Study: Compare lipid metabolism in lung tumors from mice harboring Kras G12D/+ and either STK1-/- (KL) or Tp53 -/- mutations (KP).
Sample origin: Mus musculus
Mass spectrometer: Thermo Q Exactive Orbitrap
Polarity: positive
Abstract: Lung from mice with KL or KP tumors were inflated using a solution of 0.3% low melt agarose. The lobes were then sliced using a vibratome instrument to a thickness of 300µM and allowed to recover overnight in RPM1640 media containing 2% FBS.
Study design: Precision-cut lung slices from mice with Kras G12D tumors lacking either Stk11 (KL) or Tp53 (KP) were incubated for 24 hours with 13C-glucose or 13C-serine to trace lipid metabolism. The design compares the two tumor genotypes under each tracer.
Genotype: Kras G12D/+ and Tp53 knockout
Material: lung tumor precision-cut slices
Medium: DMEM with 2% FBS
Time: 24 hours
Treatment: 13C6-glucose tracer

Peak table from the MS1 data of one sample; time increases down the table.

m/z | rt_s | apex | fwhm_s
1574.149 | 724 | 1.5e6 | 3
774.543 | 724 | 1.5e6 | 7
1483.141 | 724 | 1.3e6 | 5
1578.170 | 724 | 1.1e6 | 2
1435.127 | 724 | 1.1e6 | 4
796.625 | 724 | 8.7e5 | 3
1480.129 | 724 | 3.4e6 | 6
1335.852 | 724 | 1.9e6 | 5
752.558 | 724 | 1.3e6 | 6
753.588 | 724 | 9.8e5 | 2
740.555 | 724 | 9.5e5 | 2
1490.059 | 724 | 6.4e5 | 3
1492.132 | 725 | 5.8e6 | 7
1465.169 | 725 | 3.9e6 | 5
1466.114 | 725 | 2.8e6 | 10
750.600 | 725 | 1.5e6 | 3
560.501 | 725 | 1.1e6 | 3
795.623 | 725 | 8.4e5 | 4
1476.098 | 725 | 4.3e6 | 4
1408.075 | 725 | 2.9e6 | 4
800.598 | 726 | 2.1e6 | 9
778.537 | 726 | 1.8e6 | 8
1076.031 | 726 | 1.2e6 | 3
502.498 | 726 | 1.0e6 | 6
1489.202 | 727 | 2.9e6 | 6
1498.231 | 727 | 2.1e6 | 5
1410.083 | 727 | 1.7e6 | 4
541.529 | 727 | 8.0e5 | 3
756.643 | 727 | 6.8e6 | 7
611.184 | 727 | 1.3e6 | 5
799.595 | 728 | 3.8e6 | 12
1496.048 | 728 | 2.4e6 | 3
610.184 | 728 | 2.1e6 | 5
758.650 | 728 | 6.8e6 | 7
769.582 | 729 | 3.7e6 | 4
1426.086 | 729 | 3.7e6 | 4
1533.152 | 729 | 2.4e6 | 5
1509.155 | 729 | 1.7e6 | 6
770.510 | 729 | 1.7e6 | 7
798.590 | 729 | 1.5e6 | 10
